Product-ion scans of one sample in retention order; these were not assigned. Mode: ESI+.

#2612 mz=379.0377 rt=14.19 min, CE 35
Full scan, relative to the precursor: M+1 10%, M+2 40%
                  m/z    Relative intensity
             309.9737                    31
             310.9780                   100

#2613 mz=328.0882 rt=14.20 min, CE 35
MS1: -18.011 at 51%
                  m/z    Relative intensity
             118.1108                    36
             148.1533                    15
             166.1016                   100
             252.0741                     1
             284.1010                     8
             295.1861                     1
             310.2130                    11

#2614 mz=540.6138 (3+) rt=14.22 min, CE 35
                  m/z    Relative intensity
             378.5595                    10
             383.9623                     8
             440.4887                     4
             491.4214                    24
             495.4597                     4
             497.7576                     7
             523.2499                     7
             525.8573                     6
             604.4368                     3
             671.9490                     5
             679.9614                     8
             736.6639                   100
            1136.6238                     5
            1137.7129                     4

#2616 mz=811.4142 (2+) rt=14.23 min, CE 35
                  m/z    Relative intensity
             666.1070                    13
             680.1296                    57
             680.9625                    12
             722.6808                    14
             736.6472                   100
             737.4624                    21
             787.8633                     8
             788.5632                    17
             801.6631                     5
            1065.4918                     8
            1066.4749                     6
            1164.5653                    16
            1165.6343                    11
            1221.5715                     7

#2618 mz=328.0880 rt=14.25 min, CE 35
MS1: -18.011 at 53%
                  m/z    Relative intensity
             100.0471                     1
             118.1316                    34
             148.1237                    17
             166.0206                   100
             189.1360                     1
             281.9610                     1
             284.1341                    12
             310.1975                    14

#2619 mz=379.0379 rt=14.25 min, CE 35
                  m/z    Relative intensity
             309.9270                    30
             310.9392                   100

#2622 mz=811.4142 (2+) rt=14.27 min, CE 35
                  m/z    Relative intensity
             666.0816                    13
             680.1603                    44
             680.9979                    10
             722.7167                    15
             736.6194                   100
             737.4632                    22
             788.1190                    18
             788.9637                     6
             793.5784                     8
            1065.4233                     7
            1164.5518                    16
            1165.5730                    13
            1221.6503                     5
            1222.6191                     5

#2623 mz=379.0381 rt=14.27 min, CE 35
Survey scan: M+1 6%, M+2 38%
                  m/z    Relative intensity
             310.0125                    30
             310.9958                   100

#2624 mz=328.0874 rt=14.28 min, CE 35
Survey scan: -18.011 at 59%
                  m/z    Relative intensity
             115.0072                     2
             118.1249                    29
             147.9904                    13
             166.0914                   100
             241.2802                     1
             251.9831                     3
             254.1866                     1
             267.9442                     2
             282.0285                     3
             283.0198                     3
             284.1197                    20
             287.0204                     3
             295.1776                     1
             310.0610                    26

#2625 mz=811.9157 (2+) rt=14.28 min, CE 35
                  m/z    Relative intensity
             666.5683                    12
             680.2522                    34
             681.0373                    15
             722.8254                    10
             723.5349                     6
             736.9999                   100
             737.9921                     7
             788.6407                    20
             794.1288                     8
            1066.5724                     6
            1164.6929                     6
            1165.6506                    12
            1166.6013                     6
            1222.5887                     6

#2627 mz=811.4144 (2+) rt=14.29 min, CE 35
                  m/z    Relative intensity
             666.0690                    10
             679.8241                    24
             680.5001                    31
             722.5944                    11
             736.5944                   100
             737.4816                    18
             788.1120                    14
             793.5834                     8
             794.4412                     5
             802.1073                     5
            1065.4529                     6
            1164.5188                    14
            1165.5857                    10
            1221.6079                     6

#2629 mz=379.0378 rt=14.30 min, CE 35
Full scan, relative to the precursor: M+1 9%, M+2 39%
                  m/z    Relative intensity
             309.9749                    31
             310.9586                   100

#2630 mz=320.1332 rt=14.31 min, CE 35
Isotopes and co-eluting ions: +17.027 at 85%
                  m/z    Relative intensity
             109.0470                     1
             112.0699                     4
             140.0867                     7
             141.0943                    15
             158.1721                    31
             256.0634                     1
             257.1725                     4
             267.1898                     3
             273.9400                     2
             278.9244                     2
             283.9955                    19
             302.0944                   100
             303.2679                    14
             311.1489                     2

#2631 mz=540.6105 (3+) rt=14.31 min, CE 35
                  m/z    Relative intensity
             172.1865                    40
             180.4171                    32
             378.9218                   100
             411.1619                    67
             466.3835                    55
             482.8542                    40
             484.4938                    36
             522.2044                    95
             529.2744                    38
             532.2605                    30
             533.0220                    30
             670.9114                    34
             703.3751                    56
             793.5438                    65

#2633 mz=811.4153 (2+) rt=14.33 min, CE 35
                  m/z    Relative intensity
             666.2481                    10
             679.8058                    11
             680.4927                    42
             722.8350                    14
             736.7454                   100
             737.5408                    29
             788.4880                    21
             793.6783                     8
            1065.5825                     5
            1066.5720                     5
            1164.4927                    10
            1165.5948                    15
            1166.7435                     6
            1222.0120                     6

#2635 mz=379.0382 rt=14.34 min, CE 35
                  m/z    Relative intensity
             310.1418                    40
             311.0832                   100

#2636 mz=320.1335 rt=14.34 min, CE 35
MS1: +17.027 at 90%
                  m/z    Relative intensity
             111.9754                     4
             140.0499                     8
             141.1186                     3
             158.1815                    39
             201.1440                     3
             257.2027                     7
             266.1572                     4
             271.9617                     2
             274.2386                     3
             276.2052                     2
             284.1685                    21
             297.1058                     2
             302.0786                   100
             303.1395                    11

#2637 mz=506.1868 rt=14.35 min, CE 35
                  m/z    Relative intensity
             147.1239                    42
             210.1050                    10
             308.3531                    18
             309.1182                    27
             325.0054                    15
             344.2089                    13
             359.0005                    13
             386.2131                    11
             387.1956                    11
             443.3861                    10
             459.9779                    15
             483.6607                    15
             487.3056                    27
             488.4239                   100

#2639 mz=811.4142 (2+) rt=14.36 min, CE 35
                  m/z    Relative intensity
             666.0898                    12
             680.1180                    48
             681.0153                    11
             722.6489                    13
             727.8267                     5
             736.6385                   100
             737.4355                    18
             787.8082                     5
             788.5755                    13
             793.4065                    12
            1065.5363                     6
            1164.5215                    16
            1165.6560                    14
            1221.5342                     7

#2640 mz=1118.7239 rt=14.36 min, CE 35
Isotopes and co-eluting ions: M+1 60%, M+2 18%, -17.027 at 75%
                  m/z    Relative intensity
             986.4351                   100

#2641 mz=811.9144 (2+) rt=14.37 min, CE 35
                  m/z    Relative intensity
             666.1760                    15
             666.9713                     8
             680.4406                    69
             681.4523                     8
             722.8248                    13
             723.5230                    10
             736.8143                   100
             737.5471                    54
             788.6214                    26
             793.6557                    11
             802.1232                     8
            1066.4917                     9
            1165.5879                    22
            1166.5696                     8

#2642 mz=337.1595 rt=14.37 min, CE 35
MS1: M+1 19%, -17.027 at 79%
                  m/z    Relative intensity
             158.1582                   100
             207.1935                     3
             209.2270                     6
             276.2796                     4
             283.0817                     4
             290.9615                     7
             293.0708                     4
             296.2579                     5
             305.8918                     5
             309.1769                     7
             317.1545                     3
             319.2119                    35
             319.9907                    30
             328.0866                     7

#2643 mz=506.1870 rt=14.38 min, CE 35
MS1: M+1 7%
                  m/z    Relative intensity
             165.1821                   100
             308.9094                    32
             324.8974                    52
             326.8699                    88
             344.1984                    26
             359.1873                     6
             400.9275                     8
             415.8269                     8
             462.2169                     7
             474.0808                    11
             487.0799                     6
             488.4565                    61
             491.0643                     7
             496.8922                     6

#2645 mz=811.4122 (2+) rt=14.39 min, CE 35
                  m/z    Relative intensity
             666.0654                    14
             680.1920                    57
             681.0172                     8
             722.3444                     6
             723.0320                    12
             736.6448                   100
             737.4747                    24
             788.1626                    21
             789.0474                     6
             793.6733                     8
            1066.6240                     6
            1164.6052                    16
            1165.6576                    14
            1221.5990                     7

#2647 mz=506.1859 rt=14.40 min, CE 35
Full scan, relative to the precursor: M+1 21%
                  m/z    Relative intensity
             147.1719                    37
             165.0796                   100
             308.3760                    30
             309.0165                    28
             324.9907                    30
             327.0995                    43
             344.1376                     8
             373.0557                     6
             375.9895                     5
             462.6756                     5
             470.2897                    21
             487.8918                    30
             488.6782                    32
             494.4391                     9

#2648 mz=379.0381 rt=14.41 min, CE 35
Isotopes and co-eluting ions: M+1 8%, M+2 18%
                  m/z    Relative intensity
             310.0070                    33
             310.9824                   100

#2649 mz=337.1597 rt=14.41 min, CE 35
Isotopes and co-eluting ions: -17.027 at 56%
                  m/z    Relative intensity
             158.1514                   100
             263.1730                     2
             273.0634                     2
             290.9437                     5
             292.8508                     6
             295.7531                     3
             305.2036                     2
             317.8623                     2
             319.0584                    18
             319.9942                    33
             321.1264                     2
             321.8298                     2
             327.7460                     3
             328.7424                     2

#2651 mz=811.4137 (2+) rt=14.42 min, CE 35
                  m/z    Relative intensity
             666.1027                    13
             680.1112                    47
             681.0325                    11
             722.6833                    13
             736.6064                   100
             737.5068                    21
             788.1185                    19
             788.9185                     5
             793.2693                     7
             801.8489                     6
            1065.5482                     7
            1164.5369                    15
            1165.6096                    11
            1221.6556                     6

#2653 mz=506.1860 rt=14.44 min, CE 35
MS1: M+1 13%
                  m/z    Relative intensity
             147.1457                    97
             165.1221                   100
             175.0385                     5
             309.0446                    51
             324.8083                    17
             326.3961                    43
             327.0303                    72
             343.9951                    15
             373.0641                     9
             445.3358                     6
             470.3528                    15
             471.0309                    16
             488.0495                    38
             488.7122                    22

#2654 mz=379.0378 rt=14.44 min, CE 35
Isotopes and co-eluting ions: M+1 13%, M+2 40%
                  m/z    Relative intensity
             309.9605                    32
             310.9466                   100

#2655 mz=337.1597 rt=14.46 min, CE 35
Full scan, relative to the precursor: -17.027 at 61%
                  m/z    Relative intensity
             158.1670                   100
             166.0194                     7
             172.1035                    13
             247.1223                     4
             283.6974                     4
             290.9369                    16
             292.1863                     4
             301.1058                     5
             304.9691                     3
             309.1683                     4
             319.1296                    17
             319.9688                    35
             321.0374                    11
             328.8201                    13

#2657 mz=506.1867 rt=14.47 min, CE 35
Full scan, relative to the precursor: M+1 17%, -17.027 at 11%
                  m/z    Relative intensity
             147.1808                    52
             163.1138                     5
             165.0373                   100
             308.1830                     4
             308.9661                    45
             325.1075                    16
             326.7474                   100
             344.2065                     8
             453.0315                     5
             469.8250                     6
             470.9425                    13
             487.6731                    11
             488.3433                    29
             489.1190                     4

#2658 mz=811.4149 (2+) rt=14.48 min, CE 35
                  m/z    Relative intensity
             666.0731                    10
             680.0972                    50
             680.9489                    12
             722.7758                    13
             736.6535                   100
             737.4356                    25
             788.1949                    17
             789.0613                     7
             793.7120                     8
            1065.4600                     7
            1066.4357                     6
            1164.5726                    15
            1165.6074                    13
            1222.6610                     7

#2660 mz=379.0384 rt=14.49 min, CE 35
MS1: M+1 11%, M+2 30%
                  m/z    Relative intensity
             310.0580                    34
             310.9786                   100

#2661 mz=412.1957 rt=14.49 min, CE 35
                  m/z    Relative intensity
             147.1462                     2
             191.1184                   100
             343.9278                     3
             353.1028                    37

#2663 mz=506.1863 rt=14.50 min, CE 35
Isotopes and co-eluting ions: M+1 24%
                  m/z    Relative intensity
             147.1166                    47
             165.1063                   100
             288.8639                     9
             308.8915                    57
             324.9362                    37
             326.3137                    21
             326.9450                    58
             344.1618                    13
             362.3469                     4
             383.3955                     4
             470.4792                     9
             481.8373                     8
             488.2870                    14
             488.9000                    13

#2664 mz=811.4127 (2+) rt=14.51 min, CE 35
                  m/z    Relative intensity
             666.0810                    17
             680.1334                    70
             681.0642                    11
             722.3542                    10
             723.1062                    14
             736.3185                    71
             737.0246                   100
             788.2976                    28
             793.6180                    10
            1065.5411                    11
            1164.5276                    22
            1165.6460                    18
            1221.5801                    10
            1222.5952                    10

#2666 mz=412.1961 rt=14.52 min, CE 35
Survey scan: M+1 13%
                  m/z    Relative intensity
             147.0881                     2
             191.1137                   100
             325.0094                     1
             343.9373                     5
             353.0063                    37

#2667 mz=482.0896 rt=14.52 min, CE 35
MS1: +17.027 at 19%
                  m/z    Relative intensity
             320.3882                    69
             323.1742                    39
             338.8135                    83
             344.1513                    95
             362.4029                    31
             366.0479                   100
             396.3810                    44
             437.4747                    32
             440.2687                    33
             446.4391                    30
             463.2655                    76
             465.2798                    93
             467.3889                    34
             473.7885                    38

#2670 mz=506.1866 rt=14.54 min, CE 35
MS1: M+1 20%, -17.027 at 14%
                  m/z    Relative intensity
             147.1166                    38
             165.1039                   100
             309.2665                    20
             324.8835                    27
             326.6864                    75
             343.1479                    11
             344.1666                    17
             359.3468                     5
             373.1130                     6
             387.0889                     5
             400.9573                     5
             470.7189                    16
             488.2973                    63
             497.4398                     6

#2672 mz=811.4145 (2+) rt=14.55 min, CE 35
                  m/z    Relative intensity
             666.1738                    13
             680.1125                    52
             681.0009                    13
             723.0745                    13
             727.9083                     5
             736.6885                   100
             737.5430                    18
             787.9459                     8
             788.5633                    13
             793.3504                     8
            1066.5894                     7
            1164.6091                    12
            1165.6014                    11
            1222.5850                     7

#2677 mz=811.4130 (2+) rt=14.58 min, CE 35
                  m/z    Relative intensity
             666.5510                     9
             680.1581                    45
             680.9568                    10
             722.8075                    15
             736.6914                   100
             737.4794                    27
             788.4229                    24
             794.0221                     6
            1065.5403                     5
            1066.5759                     6
            1164.5551                    13
            1165.6208                    15
            1221.5881                     6
            1222.5912                     5

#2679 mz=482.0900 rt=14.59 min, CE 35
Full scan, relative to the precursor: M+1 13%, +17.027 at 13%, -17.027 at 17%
                  m/z    Relative intensity
             204.2545                     5
             217.0688                     6
             253.1881                    19
             253.9865                     7
             270.1752                     5
             317.1395                    20
             320.2549                   100
             340.1181                    13
             368.6685                     7
             385.0186                    13
             391.3051                     9
             399.9126                     6
             407.3065                    16
             464.3443                    30

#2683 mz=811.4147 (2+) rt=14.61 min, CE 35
                  m/z    Relative intensity
             666.1628                    12
             680.1627                    53
             680.9786                     8
             722.7264                    13
             736.6639                   100
             737.5370                    18
             787.8619                     6
             788.6536                    14
             801.8139                     7
            1065.5160                     6
            1164.6003                    15
            1165.5938                    14
            1221.5977                     6
            1222.6580                     6

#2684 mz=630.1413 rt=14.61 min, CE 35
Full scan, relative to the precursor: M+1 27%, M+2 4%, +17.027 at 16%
                  m/z    Relative intensity
             316.1936                    41
             385.1326                   100
             417.1781                    20
             418.0521                    17
             457.2344                    27
             465.0212                    16
             468.1199                    52
             513.4946                    20
             514.5631                    14
             515.4241                    14
             584.0886                    16
             602.0417                    15
             611.3261                    15
             612.6859                    39

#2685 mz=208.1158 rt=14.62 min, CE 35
                  m/z    Relative intensity
              90.1268                     9
             133.0777                     4
             138.1134                    34
             145.1913                    13
             151.1736                    36
             152.1420                    37
             162.0211                    10
             164.0179                     3
             167.0278                   100
             175.9741                     7
             185.0343                    16
             187.9371                    21
             190.0983                    67
             191.0022                    20

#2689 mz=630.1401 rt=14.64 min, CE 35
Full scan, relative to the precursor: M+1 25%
                  m/z    Relative intensity
             223.1787                    65
             238.2632                    17
             244.1726                    36
             311.1470                    20
             367.0728                    34
             385.0056                   100
             427.9582                    29
             433.1002                    26
             449.8921                    21
             467.8997                    71
             483.2356                    45
             516.3423                    22
             601.7191                    18
             611.4993                    69

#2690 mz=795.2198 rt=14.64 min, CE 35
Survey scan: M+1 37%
                  m/z    Relative intensity
             385.2857                    54
             387.9230                    22
             504.0278                    20
             512.1566                    36
             537.3703                    18
             553.0771                    20
             564.4958                    20
             608.7169                    55
             619.2557                    58
             629.1404                    77
             630.0724                   100
             728.4039                    24
             736.2182                    23
             785.5178                    56

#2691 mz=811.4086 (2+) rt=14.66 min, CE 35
                  m/z    Relative intensity
             665.8056                     8
             666.4309                    10
             680.0790                    49
             680.9394                     8
             722.3754                     7
             723.1605                     9
             736.6490                   100
             737.5164                    15
             787.8592                     9
             788.5443                    13
            1065.5647                     8
            1164.5679                    14
            1165.5997                    10
            1221.5654                     7

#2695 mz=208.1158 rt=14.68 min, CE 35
                  m/z    Relative intensity
             123.1305                     4
             152.1417                    44
             152.9809                     5
             161.9707                     6
             164.0644                     3
             166.0616                    27
             167.0355                   100
             176.1185                     7
             177.1808                     5
             180.1717                    20
             184.9521                    17
             188.1894                     8
             190.1911                    85
             191.0293                    10

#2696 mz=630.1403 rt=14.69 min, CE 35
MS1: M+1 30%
                  m/z    Relative intensity
             221.2077                     9
             280.2332                    12
             385.0228                   100
             415.4697                    10
             417.4344                    29
             423.9308                    10
             464.8098                    37
             467.9942                    43
             494.3003                    15
             568.3160                    17
             571.1653                    14
             597.5333                     9
             611.4995                    30
             620.6979                    38

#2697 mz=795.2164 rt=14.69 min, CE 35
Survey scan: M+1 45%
                  m/z    Relative intensity
             384.0692                    24
             385.0126                    55
             467.0963                    60
             576.2663                    26
             607.3158                    20
             629.7960                    90
             680.2258                    72
             728.9329                    36
             732.6470                    29
             736.3478                    29
             737.0134                    34
             763.8256                    30
             777.8243                    19
             785.4377                   100

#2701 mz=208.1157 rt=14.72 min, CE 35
                  m/z    Relative intensity
             134.1525                    25
             138.1297                    34
             145.1511                    10
             146.1347                    19
             149.1326                     5
             151.0674                    32
             152.1459                    42
             162.0995                    15
             166.2054                    14
             167.0964                   100
             180.2210                    20
             185.0312                    35
             190.0533                    59
             191.0678                    12

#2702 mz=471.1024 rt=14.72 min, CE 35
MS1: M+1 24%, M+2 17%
                  m/z    Relative intensity
             162.1428                     4
             179.1664                     7
             199.1306                     5
             245.2044                     3
             256.1248                     6
             267.0732                     9
             274.1166                     4
             278.0085                     4
             308.0738                    28
             324.9872                     3
             341.9902                   100
             396.0497                    71
             407.1021                     3
             453.0883                    19

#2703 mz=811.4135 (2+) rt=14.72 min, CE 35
                  m/z    Relative intensity
             666.1032                    13
             680.1212                    48
             680.9017                     9
             722.4114                     8
             723.1585                     9
             736.6304                   100
             737.4599                    23
             788.1243                    18
             793.6937                     6
             801.7502                     6
            1065.5229                     7
            1164.4900                    12
            1165.5188                    12
            1221.6364                     7

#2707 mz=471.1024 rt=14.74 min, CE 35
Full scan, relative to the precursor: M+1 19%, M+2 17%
                  m/z    Relative intensity
             161.9827                     2
             179.1301                    15
             199.1614                     5
             233.2142                     4
             256.2484                     6
             267.0217                    10
             274.0835                     9
             278.2119                     6
             308.1423                    33
             325.1588                     7
             342.1104                   100
             396.1385                    63
             407.2171                     5
             453.0830                    24

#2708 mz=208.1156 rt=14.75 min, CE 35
                  m/z    Relative intensity
              89.0590                     6
             138.1505                    40
             145.0676                    10
             151.1179                    24
             152.1929                    48
             161.9339                     9
             164.1244                     5
             166.1021                    11
             167.0197                   100
             176.1041                    12
             180.2060                    10
             184.9246                    18
             190.2336                    59
             191.1773                     6

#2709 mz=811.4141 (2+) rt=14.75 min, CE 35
                  m/z    Relative intensity
             666.4907                    10
             680.2487                    54
             680.9709                     7
             723.0570                    12
             728.2870                     9
             736.7446                   100
             737.4783                    32
             788.2935                    21
             788.8979                     9
             793.6456                    12
            1066.5154                     8
            1164.5181                     9
            1165.5884                    17
            1222.7151                     7

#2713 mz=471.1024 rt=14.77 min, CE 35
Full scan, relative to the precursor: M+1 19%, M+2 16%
                  m/z    Relative intensity
             179.1663                    11
             199.1847                     7
             245.0481                     2
             256.1951                     3
             267.0679                     6
             272.2025                     3
             274.1932                     8
             308.0907                    20
             309.1333                     3
             325.1606                     6
             342.1174                   100
             396.0876                    66
             406.9986                     2
             453.1268                    25

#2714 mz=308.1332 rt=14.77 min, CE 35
                  m/z    Relative intensity
             100.0958                    57
             110.0591                    40
             130.1538                    13
             175.0212                    11
             179.0717                     6
             180.1962                     3
             202.0027                    24
             208.0906                     4
             209.1493                    12
             244.1119                    88
             245.0245                    14
             265.9702                    55
             280.0839                   100
             298.9377                     6

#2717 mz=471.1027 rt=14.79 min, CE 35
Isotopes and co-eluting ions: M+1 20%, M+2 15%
                  m/z    Relative intensity
             179.1019                     8
             199.2286                     6
             222.0132                     3
             256.1277                     3
             267.0283                    10
             272.1663                     3
             274.0547                     5
             278.0976                     4
             308.0881                    27
             325.1535                     7
             342.1010                   100
             396.1151                    76
             407.0181                     3
             453.1663                    25

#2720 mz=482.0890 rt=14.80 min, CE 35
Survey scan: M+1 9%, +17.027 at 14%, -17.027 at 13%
                  m/z    Relative intensity
             204.9939                    30
             252.0876                    13
             270.0698                    27
             283.3271                    76
             301.0798                    17
             320.2072                    57
             332.1169                    14
             342.3502                    12
             384.8301                   100
             418.3011                    28
             425.1693                    18
             463.4965                    12
             465.3294                    73
             473.7840                    62

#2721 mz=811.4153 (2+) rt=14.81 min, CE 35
                  m/z    Relative intensity
             666.2093                    17
             679.8544                    16
             680.5142                    45
             722.7061                    14
             728.2026                     7
             736.6788                   100
             737.5059                    28
             788.1931                    17
             793.6567                     8
             801.7048                     6
            1164.5276                    16
            1165.5322                    14
            1221.6523                     6
            1222.5413                     6

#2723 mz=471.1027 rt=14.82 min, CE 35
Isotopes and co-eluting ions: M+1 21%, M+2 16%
                  m/z    Relative intensity
             179.1305                     9
             199.1244                     4
             244.9807                     3
             256.1644                     4
             257.0676                     4
             267.0778                     9
             274.1443                     5
             278.1040                     5
             308.1037                    34
             325.1206                     8
             341.9590                   100
             396.0742                    76
             407.0342                     4
             453.0244                    24

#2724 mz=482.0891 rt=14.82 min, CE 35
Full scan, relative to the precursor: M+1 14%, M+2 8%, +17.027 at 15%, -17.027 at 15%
                  m/z    Relative intensity
             167.9826                    28
             313.8506                    33
             331.9772                    17
             367.1998                    47
             369.9884                    27
             384.7050                    94
             396.2535                    20
             415.1545                    28
             435.9041                    23
             454.4770                    26
             456.9375                    31
             463.1231                    37
             464.7324                   100
             465.4946                    61

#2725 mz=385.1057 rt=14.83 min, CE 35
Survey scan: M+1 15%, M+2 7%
                  m/z    Relative intensity
             146.1304                    10
             205.1093                     1
             223.0553                   100
             246.9916                     1
             265.1327                     2
             289.0468                     2
             331.2105                     1
             349.1420                     2
             352.1858                     4
             367.0473                     6
             368.1207                     2

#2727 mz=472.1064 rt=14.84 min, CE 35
                  m/z    Relative intensity
             179.1182                    12
             257.2372                     5
             267.0102                     7
             268.0355                     6
             274.1025                     5
             275.1593                     6
             308.1589                    22
             309.1543                    21
             342.0314                   100
             342.9893                    63
             396.0751                    40
             397.0570                    50
             453.1212                    12
             454.0340                    25

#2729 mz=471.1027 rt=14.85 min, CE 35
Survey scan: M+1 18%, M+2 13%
                  m/z    Relative intensity
             158.0146                     3
             162.1042                     3
             179.0696                     8
             199.1624                     3
             238.9954                     2
             244.9969                     3
             256.0680                     5
             267.0924                    10
             274.1475                     7
             308.1627                    25
             325.1295                     5
             342.1062                   100
             396.0527                    70
             453.1246                    28

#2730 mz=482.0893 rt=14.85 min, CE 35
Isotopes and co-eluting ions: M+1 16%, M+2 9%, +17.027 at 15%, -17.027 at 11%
                  m/z    Relative intensity
             282.9361                    13
             284.0876                     5
             333.9572                     5
             337.0521                     7
             343.9328                     5
             384.9002                   100
             403.0617                     9
             407.1325                     5
             436.1069                     5
             459.3635                     6
             463.2204                     7
             464.4171                    41
             465.2793                    24
             472.9760                     5

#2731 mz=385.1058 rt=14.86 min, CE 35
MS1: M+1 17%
                  m/z    Relative intensity
             146.1705                     9
             190.1408                     1
             223.0311                   100
             247.0459                     1
             265.1147                     1
             289.0944                     2
             331.1443                     1
             349.1069                     1
             352.1908                     5
             367.0705                     5

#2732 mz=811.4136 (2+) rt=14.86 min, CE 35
                  m/z    Relative intensity
             665.8032                     5
             666.5309                     8
             680.0519                    48
             681.0219                     9
             722.7181                    12
             736.6094                   100
             737.4575                    21
             788.1711                    14
             788.9633                     6
             793.6326                     8
            1065.5663                     6
            1164.5413                    14
            1165.5205                    11
            1221.6202                     5

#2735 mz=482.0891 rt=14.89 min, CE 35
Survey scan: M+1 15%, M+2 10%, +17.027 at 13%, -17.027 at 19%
                  m/z    Relative intensity
             280.2583                    22
             302.0027                    19
             307.8971                    16
             314.0748                    18
             347.7177                    13
             361.2411                     9
             364.9873                     8
             385.0372                   100
             397.4063                    14
             407.8590                     8
             457.9649                    17
             464.1736                    43
             464.8618                    29
             472.4117                    15

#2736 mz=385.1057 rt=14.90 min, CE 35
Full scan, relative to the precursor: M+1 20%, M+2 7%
                  m/z    Relative intensity
             146.1917                     9
             223.0512                   100
             247.1233                     2
             265.1069                     2
             289.0254                     2
             331.0208                     1
             349.0942                     1
             352.0998                     4
             367.0060                     8
             368.0772                     1

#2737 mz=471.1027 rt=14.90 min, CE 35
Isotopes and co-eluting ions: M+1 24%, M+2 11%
                  m/z    Relative intensity
             179.0897                     6
             199.2202                     4
             239.1878                     5
             256.1219                     7
             267.1030                    10
             274.1763                     8
             278.1893                     3
             308.0685                    31
             309.1357                     7
             324.9665                     6
             342.0787                   100
             396.1575                    87
             406.9945                     5
             453.1102                    37

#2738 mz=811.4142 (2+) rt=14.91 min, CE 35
                  m/z    Relative intensity
             665.8083                     8
             666.4558                    15
             680.1483                    70
             681.0703                    17
             722.7454                    21
             736.4567                    84
             737.0616                   100
             787.8056                    10
             788.4232                    17
             793.1938                    13
             802.1720                     8
            1065.5724                    11
            1164.5599                    24
            1165.5811                    18

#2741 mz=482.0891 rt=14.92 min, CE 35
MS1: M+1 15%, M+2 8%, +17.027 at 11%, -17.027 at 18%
                  m/z    Relative intensity
             185.9907                    26
             225.1121                    39
             261.0727                    31
             283.2246                    34
             320.1464                    71
             328.1609                    21
             334.3155                    22
             384.9612                   100
             438.1288                    21
             439.2279                    42
             450.2744                    41
             464.0439                    60
             464.9408                    54
             465.7271                    22

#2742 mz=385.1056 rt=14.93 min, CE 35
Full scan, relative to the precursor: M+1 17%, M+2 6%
                  m/z    Relative intensity
             146.1003                    10
             190.1193                     1
             223.0747                   100
             247.1258                     1
             264.9893                     1
             289.1010                     2
             331.1749                     2
             352.0754                     4
             367.1265                     7
             368.1843                     1

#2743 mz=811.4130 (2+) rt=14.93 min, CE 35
                  m/z    Relative intensity
             666.1939                    12
             680.1637                    48
             680.8968                    10
             722.6693                     9
             736.6422                   100
             737.4606                    22
             788.1541                    18
             793.2972                     7
             801.9250                     6
            1065.5286                     7
            1066.5635                     5
            1164.6080                    16
            1165.5751                     9
            1221.7893                     7

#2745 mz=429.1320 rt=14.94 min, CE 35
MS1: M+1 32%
                  m/z    Relative intensity
             146.1184                   100
             308.1287                     7

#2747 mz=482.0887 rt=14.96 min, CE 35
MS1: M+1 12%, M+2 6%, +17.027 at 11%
                  m/z    Relative intensity
             223.1647                    26
             233.2563                    67
             258.0263                    28
             283.1877                    26
             284.9581                    27
             319.9498                    51
             337.0181                    54
             358.8464                    26
             384.9339                    87
             397.7769                    50
             418.3174                    34
             424.9778                    37
             452.1342                    26
             463.9772                   100

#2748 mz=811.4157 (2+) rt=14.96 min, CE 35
                  m/z    Relative intensity
             666.1638                    15
             680.1112                    49
             680.9955                    10
             722.7422                    11
             736.6570                   100
             737.5317                    15
             788.2043                    17
             793.6404                     9
             801.8179                     5
            1065.5000                     7
            1164.5586                    16
            1165.5593                    13
            1221.5984                     5
            1222.5825                     6

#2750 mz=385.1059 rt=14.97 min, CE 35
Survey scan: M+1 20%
                  m/z    Relative intensity
             146.0739                    10
             223.1389                   100
             247.1823                     1
             265.0851                     1
             289.0641                     2
             331.0201                     2
             349.1042                     1
             352.1726                     4
             367.1047                     8

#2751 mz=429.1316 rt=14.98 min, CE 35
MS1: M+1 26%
                  m/z    Relative intensity
             146.1419                   100
             307.2705                     5
             308.0605                    10
             316.1233                     1

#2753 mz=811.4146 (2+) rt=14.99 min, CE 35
                  m/z    Relative intensity
             666.1132                    12
             680.1003                    47
             680.9209                     9
             722.3787                     6
             723.1192                     9
             736.6677                   100
             737.4697                    20
             787.8398                     7
             788.5275                    11
             793.2200                     7
            1066.5527                     5
            1164.6542                    17
            1165.6145                    11
            1221.5662                     5

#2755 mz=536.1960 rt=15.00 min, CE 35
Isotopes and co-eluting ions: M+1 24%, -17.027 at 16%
                  m/z    Relative intensity
             157.8524                    23
             210.2058                    22
             245.2840                    48
             326.1943                    32
             327.2064                    36
             356.2449                    25
             375.1012                    21
             405.8775                    58
             449.0478                    33
             470.7273                    41
             479.1426                    26
             517.8255                   100
             518.5656                    55
             527.0881                    67

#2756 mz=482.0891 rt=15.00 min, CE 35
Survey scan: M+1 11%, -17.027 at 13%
                  m/z    Relative intensity
             320.2482                    21
             359.3223                    27
             369.2495                    56
             384.8563                    41
             402.6924                    23
             416.7758                    20
             420.5061                    37
             424.8241                    47
             428.3705                    23
             440.2872                    22
             464.3061                   100
             465.2330                    24
             466.2829                    22
             470.1121                    34

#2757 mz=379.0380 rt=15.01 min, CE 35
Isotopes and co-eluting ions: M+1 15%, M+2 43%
                  m/z    Relative intensity
             309.9985                    33
             310.9799                   100

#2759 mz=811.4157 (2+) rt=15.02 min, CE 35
                  m/z    Relative intensity
             665.8559                     7
             666.6656                     7
             680.0851                    41
             680.9555                     7
             722.6176                    11
             728.0892                     5
             736.6219                   100
             737.4997                    16
             787.8934                     7
             788.6093                    11
             793.6786                     6
            1164.5618                    12
            1165.6320                    10
            1221.6311                     6

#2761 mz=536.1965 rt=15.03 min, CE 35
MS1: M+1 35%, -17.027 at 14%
                  m/z    Relative intensity
             210.1535                    72
             308.2051                    28
             350.3021                    58
             374.2134                    36
             375.0495                    30
             389.2617                    66
             406.4464                    26
             442.4600                    17
             452.2056                   100
             468.1580                    31
             500.7426                    18
             505.9345                    39
             518.3033                    21
             526.8011                    36

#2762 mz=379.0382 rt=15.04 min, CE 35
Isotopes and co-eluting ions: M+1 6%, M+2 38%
                  m/z    Relative intensity
             309.9910                    32
             310.9912                   100

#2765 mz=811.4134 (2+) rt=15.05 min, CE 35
                  m/z    Relative intensity
             666.0816                    14
             679.8445                    28
             680.5201                    24
             722.5952                    14
             727.6443                     5
             736.5943                   100
             737.4908                    17
             787.8662                    12
             788.6075                    14
             793.3000                     6
            1065.5254                     7
            1164.5453                    17
            1165.6086                    11
            1221.5376                     6

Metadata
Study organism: Brassica oleracea var. capitata
MS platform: LTQ-FT (Thermo Fisher Scientific)
Sample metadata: organism: Brassica oleracea var. capitata; tissue: leaf; cultivar: YR Tenkuu
Project: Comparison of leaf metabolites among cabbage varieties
